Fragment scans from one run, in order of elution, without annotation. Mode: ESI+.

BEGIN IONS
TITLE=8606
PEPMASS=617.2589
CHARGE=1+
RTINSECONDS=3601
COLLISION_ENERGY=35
275.0485 1
287.2627 2
313.1761 6
314.1323 2
339.1585 5
433.3206 5
445.3045 2
451.1815 100
452.2684 25
453.3842 7
463.2924 75
479.2531 26
480.1736 52
481.3098 6
493.2391 36
494.2573 2
553.4588 2
571.4062 12
575.3873 2
581.2778 4
589.2442 8
599.2463 81
END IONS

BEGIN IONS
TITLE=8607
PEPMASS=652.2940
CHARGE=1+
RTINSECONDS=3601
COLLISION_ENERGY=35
271.0803 11
272.1890 9
302.1656 1
453.3073 2
482.1826 1
483.2945 1
494.3251 1
495.3022 3
496.3783 2
497.3509 2
519.2662 4
520.3079 10
526.4001 2
527.2609 6
528.3660 4
601.3303 2
602.3873 2
617.2342 2
618.4900 11
619.4026 100
620.3195 52
634.3346 1
END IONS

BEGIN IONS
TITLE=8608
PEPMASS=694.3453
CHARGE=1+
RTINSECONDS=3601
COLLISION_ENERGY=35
292.1542 16
487.5221 31
634.7377 16
642.3004 75
673.4088 69
674.3672 100
675.5580 33
END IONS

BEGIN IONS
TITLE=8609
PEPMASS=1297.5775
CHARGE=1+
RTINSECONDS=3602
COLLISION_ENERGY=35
445.1340 23
451.4543 19
462.3360 31
572.5237 27
573.9088 35
600.4860 29
617.3101 81
618.6077 27
648.3790 23
649.3949 94
650.4059 100
1122.1256 50
1181.3788 17
1256.2830 23
1281.1609 48
END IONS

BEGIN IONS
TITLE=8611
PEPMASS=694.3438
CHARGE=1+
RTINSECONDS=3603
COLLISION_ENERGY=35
410.1890 20
454.3608 21
525.9123 18
540.6943 13
569.4119 20
632.4960 21
648.4469 21
662.3391 16
673.6979 100
674.3740 97
676.2316 39
677.7230 39
END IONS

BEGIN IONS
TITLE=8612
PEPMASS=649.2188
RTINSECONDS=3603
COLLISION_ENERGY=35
301.1946 2
401.2118 1
451.3392 3
463.1769 2
479.3047 1
480.2324 1
493.2153 5
495.3108 2
524.5061 1
525.3082 7
599.3409 3
616.5234 22
617.3000 100
END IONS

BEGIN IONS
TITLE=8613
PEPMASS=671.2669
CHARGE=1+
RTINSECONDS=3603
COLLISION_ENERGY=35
517.2626 2
547.2367 2
548.3182 2
595.3858 1
638.5297 14
639.4128 100
653.3599 1
END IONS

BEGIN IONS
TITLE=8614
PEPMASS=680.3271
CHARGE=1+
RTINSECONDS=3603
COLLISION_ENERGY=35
272.3019 5
300.9377 4
391.1978 4
413.1835 8
466.0568 3
494.2752 7
514.4694 5
526.3954 32
533.2167 5
582.6850 4
588.6805 5
604.3703 14
605.2226 4
608.5610 7
612.5338 6
620.7393 8
622.4065 8
630.3187 18
636.2946 8
644.4844 7
648.3546 100
662.4272 66
END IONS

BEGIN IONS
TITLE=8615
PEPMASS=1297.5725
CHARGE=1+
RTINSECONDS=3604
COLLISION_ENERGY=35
433.4161 18
493.2667 17
598.3947 20
618.5244 27
650.3156 100
651.5771 26
718.3315 14
END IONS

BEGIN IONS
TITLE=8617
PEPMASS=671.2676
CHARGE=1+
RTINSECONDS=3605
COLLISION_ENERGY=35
517.1949 1
548.2844 1
595.4003 1
639.2971 100
END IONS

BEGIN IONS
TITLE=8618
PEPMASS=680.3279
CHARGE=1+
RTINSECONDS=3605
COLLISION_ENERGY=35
271.2010 7
272.0148 5
493.5801 11
511.2170 6
515.2022 5
525.1816 9
526.2417 55
585.1933 8
602.1669 4
616.2621 9
618.4509 14
620.1276 5
630.6335 9
634.6064 10
636.4855 20
643.3171 6
647.1384 7
648.2485 100
650.2194 5
662.3255 68
667.9116 5
671.5017 6
END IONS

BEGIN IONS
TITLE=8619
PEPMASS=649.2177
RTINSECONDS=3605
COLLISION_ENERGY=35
301.2008 2
401.2836 1
451.2770 3
463.3409 1
479.3978 1
480.2685 1
493.3105 5
495.3124 2
524.3835 1
525.2747 7
598.8549 1
599.5328 3
616.4909 22
617.3154 100
END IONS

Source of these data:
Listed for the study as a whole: Petroselinum crispum, blank sample
Instrument: LTQ-FT (Thermo Fisher Scientific)
Run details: treatment: cultivation shelf grown, 15N labeled; cultivar: Paramount; tissue: shoot
Dataset: LC-MS analysis of parsley
Accession: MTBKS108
